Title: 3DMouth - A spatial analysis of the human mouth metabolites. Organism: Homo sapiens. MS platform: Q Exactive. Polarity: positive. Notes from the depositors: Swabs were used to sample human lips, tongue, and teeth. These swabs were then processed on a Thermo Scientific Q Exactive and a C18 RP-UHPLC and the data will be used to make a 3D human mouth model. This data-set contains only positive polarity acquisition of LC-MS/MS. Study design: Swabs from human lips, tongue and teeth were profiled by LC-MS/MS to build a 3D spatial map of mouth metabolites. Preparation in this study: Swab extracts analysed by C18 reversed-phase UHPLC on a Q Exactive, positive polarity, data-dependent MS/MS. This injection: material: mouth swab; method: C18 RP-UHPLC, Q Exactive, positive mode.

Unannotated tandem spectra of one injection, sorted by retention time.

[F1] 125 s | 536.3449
114.092 (36)
158.118 (100)
159.121 (10)
219.076 (99)
220.080 (14)
245.185 (7)
292.165 (38)
293.168 (8)
463.252 (3)
536.344 (32)

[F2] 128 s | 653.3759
114.092 (40)
155.070 (7)
158.118 (100)
159.121 (8)
173.081 (5)
175.087 (31)
176.090 (3)
193.097 (6)
303.134 (3)
409.196 (6)
653.375 (31)

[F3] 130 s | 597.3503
114.092 (34)
158.118 (100)
159.121 (8)
175.051 (3)
193.061 (5)
219.076 (26)
220.080 (4)
237.087 (18)
245.186 (9)
277.118 (8)
353.171 (22)
354.172 (5)
597.349 (34)

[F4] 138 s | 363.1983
114.092 (1)
363.198 (100)

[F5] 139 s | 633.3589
111.044 (4)
114.092 (38)
155.070 (27)
158.118 (100)
159.121 (9)
173.081 (11)
217.107 (5)
389.180 (13)
633.359 (34)

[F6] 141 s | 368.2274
90.057 (5)
111.046 (9)
114.093 (12)
123.092 (7)
151.087 (15)
155.070 (16)
158.120 (8)
173.081 (26)
217.107 (100)
218.114 (12)
239.089 (23)
261.133 (9)
323.178 (7)
348.133 (6)

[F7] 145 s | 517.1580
273.064 (3)
301.059 (100)
302.063 (14)
319.070 (34)
320.073 (5)

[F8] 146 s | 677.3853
111.044 (4)
114.092 (39)
155.070 (31)
156.074 (3)
158.118 (100)
159.121 (9)
173.081 (7)
217.107 (5)
433.207 (9)
677.385 (32)

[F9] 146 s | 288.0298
114.092 (47)
145.074 (3)
158.118 (100)
159.067 (5)
163.028 (5)
173.997 (4)
181.062 (47)
288.029 (9)

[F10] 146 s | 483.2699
83.086 (21)
149.071 (13)
167.082 (100)
168.085 (10)
249.160 (11)

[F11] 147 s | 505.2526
145.075 (4)
158.118 (6)
239.089 (100)
240.092 (13)
289.152 (24)
290.155 (5)
309.041 (6)

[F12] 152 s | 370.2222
89.060 (16)
100.076 (25)
101.060 (11)
103.076 (12)
114.092 (81)
117.091 (9)
123.092 (100)
149.071 (44)
155.070 (10)
158.118 (70)
222.163 (9)
248.139 (25)
297.134 (48)
298.138 (11)

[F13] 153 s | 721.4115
111.044 (5)
114.092 (40)
155.070 (31)
158.117 (100)
159.121 (9)
173.081 (9)
217.107 (5)
477.233 (4)
721.411 (26)

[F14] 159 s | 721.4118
111.045 (4)
114.092 (38)
136.076 (6)
155.070 (30)
158.118 (100)
159.122 (7)
173.081 (8)
217.108 (4)
477.231 (4)
721.412 (32)

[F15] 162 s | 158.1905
88.969 (10)
90.948 (15)
97.008 (19)
106.992 (18)
107.951 (10)
113.964 (11)
125.003 (49)
125.961 (15)
128.951 (56)
135.945 (25)
137.054 (11)
146.961 (44)
153.956 (23)
158.190 (100)

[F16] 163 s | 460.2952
89.061 (7)
103.076 (100)
104.080 (7)
114.093 (53)
123.092 (82)
135.049 (12)
147.047 (19)
147.102 (33)
149.071 (22)
179.074 (12)
191.076 (10)
271.155 (11)
314.161 (10)
397.225 (9)

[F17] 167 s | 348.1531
89.060 (3)
111.044 (4)
114.092 (4)
155.070 (5)
173.081 (7)
175.045 (6)
188.079 (19)
214.059 (4)
217.107 (16)
232.069 (43)
233.072 (5)
331.126 (3)
333.154 (7)
348.154 (100)

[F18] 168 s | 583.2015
303.095 (100)
304.098 (17)

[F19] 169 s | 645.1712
119.002 (8)
137.012 (4)
145.017 (7)
158.117 (7)
163.028 (63)
164.031 (3)
181.038 (18)
191.023 (98)
192.026 (6)
209.033 (18)
365.065 (100)
366.069 (18)
383.076 (19)
384.079 (4)

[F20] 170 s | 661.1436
175.977 (12)
179.001 (9)
205.987 (32)
206.995 (7)
221.001 (29)
239.011 (13)
266.045 (12)
335.032 (34)
336.035 (7)
337.046 (7)
353.043 (84)
354.046 (17)
381.038 (100)
382.052 (24)

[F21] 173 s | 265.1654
75.100 (49)
83.086 (17)
88.076 (15)
100.076 (100)
103.076 (17)
114.092 (60)
115.039 (14)
123.092 (44)
149.071 (62)
158.118 (16)
167.082 (37)
193.098 (23)
245.186 (36)
248.139 (63)

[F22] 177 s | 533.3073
87.045 (4)
89.060 (66)
103.076 (98)
104.079 (6)
133.086 (47)
147.102 (36)
149.071 (11)
175.086 (5)
177.112 (14)
193.097 (100)
194.101 (12)
385.243 (17)
386.247 (4)
533.307 (25)

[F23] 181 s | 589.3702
114.092 (39)
129.091 (14)
155.070 (36)
156.074 (3)
158.118 (100)
159.121 (9)
345.191 (14)
589.369 (28)

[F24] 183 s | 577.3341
87.045 (5)
89.060 (60)
103.076 (100)
104.079 (6)
133.086 (44)
147.101 (39)
148.105 (4)
149.071 (9)
175.086 (6)
177.112 (13)
193.097 (85)
194.101 (9)
429.269 (9)
577.329 (11)

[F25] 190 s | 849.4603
111.044 (6)
114.092 (38)
155.070 (27)
158.118 (100)
159.121 (7)
173.081 (13)
217.107 (7)
437.215 (3)
605.279 (3)
849.458 (22)

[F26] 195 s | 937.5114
111.044 (5)
114.092 (42)
155.070 (31)
158.118 (100)
159.121 (8)
173.081 (8)
217.107 (5)
937.511 (15)

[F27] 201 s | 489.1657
145.017 (4)
163.028 (26)
181.038 (7)
207.054 (5)
251.080 (100)
252.083 (11)
255.053 (7)
273.064 (38)
274.068 (5)
291.075 (9)
317.090 (5)
361.117 (34)
362.120 (6)
489.165 (82)

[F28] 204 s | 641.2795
114.093 (1)
158.120 (1)
293.143 (1)
333.068 (1)
337.131 (1)
345.158 (3)
407.175 (1)
493.215 (4)
494.230 (1)
519.124 (1)
519.195 (17)
520.199 (5)
521.206 (1)
641.279 (100)

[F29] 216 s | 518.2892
89.060 (13)
100.076 (36)
103.076 (42)
123.092 (100)
124.095 (8)
147.102 (11)
149.071 (32)
222.160 (12)
248.139 (12)
297.134 (26)
323.114 (9)
370.223 (15)
396.203 (19)
445.198 (18)

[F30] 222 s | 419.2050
89.060 (3)
103.077 (2)
111.046 (6)
114.092 (2)
123.092 (11)
129.055 (3)
149.071 (5)
155.070 (7)
173.081 (7)
185.081 (8)
217.107 (5)
229.111 (2)
268.084 (5)
419.204 (100)

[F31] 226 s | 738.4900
87.045 (4)
89.060 (23)
103.076 (100)
104.080 (5)
117.091 (4)
133.086 (15)
147.102 (46)
177.112 (4)
219.076 (33)
220.079 (4)
263.102 (4)

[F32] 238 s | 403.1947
83.050 (9)
103.076 (3)
111.044 (16)
115.076 (3)
123.092 (3)
127.076 (6)
129.055 (6)
155.070 (100)
156.074 (9)
187.096 (22)
359.169 (4)
403.200 (10)

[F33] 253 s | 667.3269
83.050 (5)
111.044 (18)
129.055 (7)
155.070 (100)
156.074 (9)
173.081 (54)
174.084 (5)
217.107 (59)
218.110 (7)
261.133 (10)
389.180 (12)
433.207 (31)
434.210 (8)
649.306 (9)

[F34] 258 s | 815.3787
111.044 (19)
149.071 (23)
155.070 (100)
156.074 (9)
173.081 (50)
193.097 (31)
213.102 (15)
217.107 (59)
259.108 (39)
261.133 (10)
365.171 (24)
389.180 (12)
433.207 (29)
581.271 (8)

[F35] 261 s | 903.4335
111.044 (17)
149.071 (20)
155.070 (100)
156.074 (8)
173.081 (29)
175.087 (6)
193.097 (25)
213.102 (13)
217.107 (39)
259.107 (28)
261.133 (11)
365.170 (17)
433.206 (19)
649.306 (10)

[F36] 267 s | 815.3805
111.044 (24)
149.071 (21)
155.070 (100)
156.074 (9)
173.081 (53)
193.097 (29)
213.102 (11)
217.107 (49)
231.113 (8)
259.108 (43)
261.133 (7)
365.170 (26)
389.180 (11)
433.207 (23)

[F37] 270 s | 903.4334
111.044 (18)
149.071 (17)
155.070 (100)
156.074 (9)
173.081 (31)
193.097 (23)
213.102 (8)
217.107 (41)
231.113 (7)
259.107 (35)
261.133 (11)
365.170 (19)
433.206 (21)
649.306 (10)

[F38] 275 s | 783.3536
111.044 (56)
129.055 (23)
149.071 (22)
155.070 (100)
173.081 (62)
185.081 (15)
193.097 (14)
217.107 (43)
229.107 (13)
259.108 (21)
401.180 (28)
617.280 (34)
618.284 (12)
783.353 (15)

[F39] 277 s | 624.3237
103.076 (22)
111.044 (12)
113.060 (100)
114.063 (6)
155.070 (83)
156.073 (8)
173.081 (24)
175.097 (10)
217.107 (32)
225.043 (21)
261.133 (12)
329.159 (13)
433.207 (33)
434.210 (9)

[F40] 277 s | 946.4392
111.044 (21)
128.071 (23)
149.071 (28)
155.070 (100)
173.081 (27)
192.077 (20)
193.100 (15)
217.107 (39)
219.076 (21)
255.134 (13)
259.108 (16)
365.170 (16)
408.176 (17)
433.207 (19)

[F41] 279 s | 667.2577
89.060 (2)
103.076 (7)
111.044 (2)
147.103 (2)
155.070 (8)
173.081 (3)
217.107 (4)
219.076 (2)
225.043 (14)
227.022 (2)
493.215 (3)
501.184 (2)
519.194 (3)
667.258 (100)

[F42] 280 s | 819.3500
83.050 (2)
111.044 (7)
129.056 (2)
140.068 (3)
155.070 (29)
173.081 (9)
217.107 (8)
219.077 (3)
261.137 (2)
389.188 (2)
433.216 (2)
703.328 (1)
775.372 (2)
819.352 (100)

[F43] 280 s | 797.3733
111.044 (21)
149.071 (8)
155.070 (100)
156.074 (12)
173.081 (30)
193.097 (16)
213.102 (7)
217.107 (25)
231.113 (12)
259.107 (37)
303.133 (10)
361.117 (7)
433.207 (8)
797.370 (13)

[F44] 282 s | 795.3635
83.050 (6)
111.044 (19)
129.055 (6)
155.070 (100)
156.074 (8)
173.081 (53)
217.107 (41)
218.110 (5)
259.107 (9)
261.133 (5)
389.180 (14)
433.207 (21)
434.210 (4)
649.306 (5)

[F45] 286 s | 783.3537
111.044 (51)
129.055 (20)
149.071 (23)
155.070 (100)
173.081 (59)
185.081 (23)
193.097 (29)
213.102 (13)
217.107 (43)
229.107 (13)
259.108 (42)
365.170 (27)
401.180 (47)
617.280 (14)

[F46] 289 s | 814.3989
87.045 (42)
102.093 (13)
111.044 (22)
155.070 (100)
156.074 (10)
158.118 (12)
173.083 (29)
217.107 (43)
261.133 (11)
303.143 (9)
377.089 (14)
378.092 (10)
433.206 (28)
594.193 (9)

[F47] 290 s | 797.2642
87.045 (7)
155.070 (17)
163.028 (9)
173.081 (5)
217.107 (6)
251.080 (83)
252.083 (6)
255.054 (5)
273.064 (21)
317.090 (7)
361.117 (100)
362.120 (18)
471.153 (24)
472.157 (6)

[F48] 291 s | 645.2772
111.044 (15)
125.060 (7)
149.071 (20)
155.070 (68)
173.081 (17)
193.097 (14)
217.107 (26)
219.076 (25)
251.080 (12)
259.108 (10)
273.064 (7)
322.117 (8)
344.130 (100)
365.171 (14)

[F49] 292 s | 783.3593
83.050 (11)
111.046 (43)
129.055 (22)
149.071 (17)
155.070 (100)
173.081 (51)
185.081 (26)
217.107 (41)
229.107 (11)
259.108 (25)
401.180 (16)
617.280 (27)
618.286 (10)
783.348 (13)

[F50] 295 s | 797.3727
111.044 (22)
149.071 (11)
155.070 (100)
156.074 (8)
173.081 (22)
193.097 (18)
213.102 (9)
217.107 (22)
231.113 (18)
259.108 (57)
260.111 (10)
303.134 (15)
365.170 (10)
797.370 (13)

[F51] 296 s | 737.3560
83.050 (7)
89.060 (5)
111.044 (15)
127.075 (5)
129.055 (6)
155.070 (100)
156.074 (9)
173.081 (29)
217.107 (27)
261.133 (5)
389.180 (4)
433.207 (5)
671.288 (4)
737.360 (3)

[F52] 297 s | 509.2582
155.072 (1)
257.137 (1)
301.162 (3)
509.257 (100)

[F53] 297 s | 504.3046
103.076 (100)
104.079 (5)
147.047 (6)
147.101 (25)
159.101 (4)
181.071 (7)
191.073 (4)
207.087 (13)
251.113 (9)

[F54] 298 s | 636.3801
87.045 (3)
89.060 (4)
95.016 (5)
103.076 (100)
104.079 (6)
115.076 (4)
147.047 (15)
147.101 (27)
159.102 (4)
181.071 (4)
191.073 (6)
207.087 (6)
251.113 (5)

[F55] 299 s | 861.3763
111.044 (25)
149.071 (38)
155.070 (100)
156.074 (9)
173.081 (29)
175.087 (9)
193.097 (31)
213.102 (11)
217.107 (38)
219.076 (43)
259.107 (33)
323.113 (9)
365.170 (27)
433.206 (16)

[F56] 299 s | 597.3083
89.061 (1)
103.076 (1)
111.045 (1)
129.093 (1)
155.070 (2)
173.083 (1)
217.107 (1)
345.189 (1)
389.215 (2)
597.310 (100)

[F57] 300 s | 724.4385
89.060 (7)
103.076 (100)
104.080 (5)
115.076 (5)
117.091 (5)
147.047 (12)
147.102 (28)
155.070 (20)
173.081 (6)
191.073 (6)
207.087 (6)
217.107 (6)
344.130 (9)
401.147 (5)

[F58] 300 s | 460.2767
103.076 (100)
104.080 (6)
109.032 (3)
135.047 (5)
147.047 (6)
147.101 (35)
155.072 (4)
181.071 (8)
207.087 (17)
208.091 (4)
251.113 (6)
263.112 (3)

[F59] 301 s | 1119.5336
83.050 (7)
111.044 (18)
149.071 (12)
155.070 (100)
156.074 (8)
173.081 (26)
193.097 (17)
213.102 (7)
217.107 (31)
231.113 (7)
259.108 (31)
261.133 (8)
365.170 (12)
433.207 (12)

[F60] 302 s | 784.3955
101.060 (7)
111.044 (16)
129.055 (5)
155.070 (100)
156.074 (11)
158.117 (6)
173.081 (30)
217.107 (29)
261.133 (12)
389.180 (7)
433.206 (10)
649.306 (8)
693.332 (20)
694.335 (9)

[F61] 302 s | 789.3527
86.098 (1)
103.077 (1)
111.044 (4)
114.093 (1)
129.055 (2)
149.073 (1)
155.070 (12)
173.081 (4)
217.107 (3)
229.111 (1)
302.051 (1)
389.188 (1)
401.186 (1)
789.350 (100)

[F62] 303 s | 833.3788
83.050 (9)
101.060 (6)
111.044 (45)
129.055 (18)
147.065 (5)
155.070 (100)
156.074 (8)
173.081 (41)
175.075 (5)
217.107 (36)
229.107 (14)
389.180 (7)
433.207 (10)
833.377 (48)

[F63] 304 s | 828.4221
83.050 (6)
101.060 (58)
111.044 (16)
155.070 (100)
156.074 (10)
173.081 (27)
217.107 (42)
218.110 (6)
261.133 (10)
317.159 (13)
389.180 (5)
433.207 (34)
434.210 (9)
649.306 (11)

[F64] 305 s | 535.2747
83.050 (6)
85.065 (8)
89.060 (7)
103.076 (10)
111.044 (20)
129.055 (7)
129.091 (100)
130.094 (9)
155.070 (79)
173.081 (49)
217.107 (58)
218.110 (8)
345.190 (9)
433.207 (11)

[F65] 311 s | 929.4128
83.050 (7)
111.044 (21)
127.075 (4)
155.070 (100)
156.074 (9)
173.081 (28)
217.107 (36)
219.076 (43)
220.080 (5)
261.133 (7)
281.113 (5)
389.180 (6)
433.207 (15)
649.306 (6)

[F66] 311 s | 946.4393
83.050 (6)
111.044 (17)
155.070 (100)
156.074 (9)
173.081 (30)
217.107 (39)
219.076 (45)
220.080 (6)
261.133 (9)
281.113 (7)
389.180 (7)
433.207 (18)
435.174 (5)
649.306 (8)

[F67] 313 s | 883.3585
83.050 (2)
111.044 (4)
149.071 (2)
155.070 (28)
156.074 (2)
173.081 (10)
217.107 (11)
219.076 (5)
261.134 (2)
389.180 (3)
433.206 (5)
709.319 (2)
735.297 (2)
883.358 (100)

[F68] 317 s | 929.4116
83.050 (6)
111.044 (19)
129.055 (6)
155.070 (100)
156.074 (9)
173.081 (29)
217.107 (42)
219.076 (42)
220.083 (5)
261.133 (9)
281.113 (7)
389.180 (7)
433.207 (21)
649.307 (8)

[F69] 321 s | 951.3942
155.072 (1)
173.083 (1)
217.110 (1)
219.080 (1)
473.208 (1)
759.354 (1)
907.411 (2)
908.409 (1)
951.394 (100)

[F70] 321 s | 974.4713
111.044 (17)
155.070 (100)
156.074 (8)
173.081 (32)
217.107 (46)
219.076 (49)
261.133 (11)
281.113 (11)
325.139 (6)
389.180 (8)
433.207 (25)
435.174 (7)
649.306 (13)
929.411 (7)

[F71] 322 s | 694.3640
83.050 (7)
103.076 (10)
111.044 (22)
114.092 (5)
129.055 (10)
155.070 (100)
156.074 (9)
173.081 (38)
217.107 (35)
261.133 (6)
389.181 (6)
433.207 (8)
605.282 (7)
649.306 (20)

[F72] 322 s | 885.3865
83.050 (7)
111.044 (17)
129.055 (5)
155.070 (100)
156.074 (9)
173.081 (34)
217.107 (34)
219.076 (47)
220.080 (5)
261.133 (9)
281.113 (7)
325.139 (6)
389.181 (11)
433.207 (11)

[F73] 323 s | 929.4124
83.050 (6)
111.044 (21)
155.070 (100)
156.074 (8)
173.081 (29)
217.107 (36)
219.076 (46)
220.080 (6)
261.133 (7)
281.113 (6)
325.139 (6)
389.180 (5)
433.206 (15)
649.306 (5)

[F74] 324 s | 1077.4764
111.044 (22)
149.071 (31)
155.070 (100)
156.074 (8)
173.081 (27)
175.050 (7)
175.087 (8)
193.097 (24)
213.102 (10)
217.107 (31)
219.076 (32)
259.107 (32)
365.170 (17)
433.206 (11)

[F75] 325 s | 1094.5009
111.044 (20)
149.071 (31)
155.070 (100)
156.076 (8)
173.081 (27)
175.087 (7)
193.097 (27)
213.106 (8)
217.107 (34)
219.076 (33)
259.108 (34)
261.133 (7)
365.171 (17)
433.206 (12)

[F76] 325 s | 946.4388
111.044 (17)
155.070 (100)
156.074 (8)
173.081 (30)
217.107 (42)
219.076 (48)
220.080 (6)
261.133 (10)
281.113 (10)
325.139 (7)
389.180 (7)
433.207 (24)
435.174 (7)
649.306 (9)

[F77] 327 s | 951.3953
83.050 (6)
88.076 (8)
111.044 (17)
129.055 (5)
155.070 (100)
156.074 (5)
173.081 (24)
217.107 (24)
251.080 (12)
273.065 (5)
389.180 (6)
433.207 (7)
865.403 (8)
951.391 (31)

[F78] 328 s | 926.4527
83.050 (6)
111.044 (14)
127.075 (4)
129.055 (4)
155.070 (100)
156.074 (10)
173.081 (25)
217.107 (25)
261.133 (4)
389.180 (5)
433.207 (7)
865.406 (8)
866.409 (6)
909.432 (6)

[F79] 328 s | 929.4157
83.050 (6)
111.044 (18)
129.055 (5)
155.070 (100)
156.074 (14)
173.081 (28)
217.107 (36)
219.076 (37)
261.133 (8)
281.113 (6)
325.140 (5)
389.180 (6)
433.207 (18)
649.307 (6)

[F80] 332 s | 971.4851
83.050 (6)
111.044 (15)
127.076 (4)
129.055 (4)
155.070 (100)
156.074 (11)
173.081 (28)
217.107 (31)
218.110 (4)
261.133 (7)
389.180 (6)
433.207 (13)
434.210 (4)
649.305 (5)

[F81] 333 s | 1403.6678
83.050 (7)
111.044 (16)
127.075 (5)
129.055 (5)
155.070 (100)
156.074 (7)
173.081 (24)
217.107 (26)
261.133 (9)
389.180 (5)
433.207 (11)
477.232 (3)
649.306 (6)

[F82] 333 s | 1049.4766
83.050 (9)
101.060 (5)
111.044 (37)
129.055 (14)
147.065 (4)
155.070 (100)
156.074 (8)
173.081 (35)
175.075 (5)
217.107 (31)
229.107 (10)
389.181 (9)
433.206 (9)
1049.478 (7)

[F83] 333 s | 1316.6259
83.050 (6)
111.044 (12)
155.070 (84)
156.074 (9)
173.081 (21)
217.107 (18)
251.080 (9)
273.064 (6)
311.258 (27)
430.167 (8)
433.207 (7)
452.180 (100)
452.682 (46)
453.182 (12)

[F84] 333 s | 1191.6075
83.050 (6)
111.044 (14)
123.081 (24)
149.071 (11)
155.070 (100)
156.074 (8)
173.081 (23)
217.107 (26)
271.144 (14)
327.206 (6)
389.180 (6)
433.207 (10)
865.406 (22)
866.408 (11)

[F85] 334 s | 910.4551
83.050 (7)
111.044 (15)
127.075 (4)
129.055 (5)
155.070 (100)
156.074 (11)
173.081 (23)
217.107 (23)
218.110 (3)
261.133 (4)
389.180 (5)
433.206 (6)
865.405 (10)

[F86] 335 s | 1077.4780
111.044 (22)
149.071 (30)
155.070 (100)
156.074 (8)
173.081 (24)
175.087 (8)
193.097 (25)
217.107 (30)
219.076 (33)
241.097 (8)
259.107 (30)
303.134 (7)
365.170 (19)
433.206 (10)

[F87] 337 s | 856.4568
83.050 (5)
85.065 (5)
111.044 (14)
129.091 (61)
155.070 (100)
156.074 (9)
173.081 (25)
217.107 (42)
261.133 (9)
345.190 (11)
389.180 (7)
433.207 (34)
434.210 (8)
649.306 (12)

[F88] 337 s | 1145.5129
83.050 (7)
111.044 (18)
127.075 (5)
129.055 (5)
155.070 (100)
156.074 (8)
173.081 (27)
217.107 (32)
219.076 (35)
220.079 (4)
261.133 (6)
389.180 (6)
433.207 (12)
649.306 (5)

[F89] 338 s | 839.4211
83.050 (5)
111.044 (16)
129.091 (40)
155.070 (100)
156.074 (8)
173.081 (30)
217.107 (36)
261.133 (7)
270.315 (5)
345.190 (6)
389.180 (8)
433.207 (21)
434.210 (5)
649.306 (6)

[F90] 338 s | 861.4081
111.045 (4)
123.092 (2)
149.071 (4)
155.070 (16)
173.081 (5)
193.097 (2)
217.107 (5)
219.076 (4)
259.107 (3)
270.315 (43)
271.319 (6)
365.170 (2)
433.206 (2)
861.408 (100)

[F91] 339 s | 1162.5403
83.050 (6)
111.044 (17)
127.076 (4)
129.055 (5)
155.070 (100)
156.074 (8)
173.081 (25)
217.107 (30)
219.076 (36)
220.080 (4)
261.133 (6)
389.180 (5)
433.207 (12)
649.306 (6)
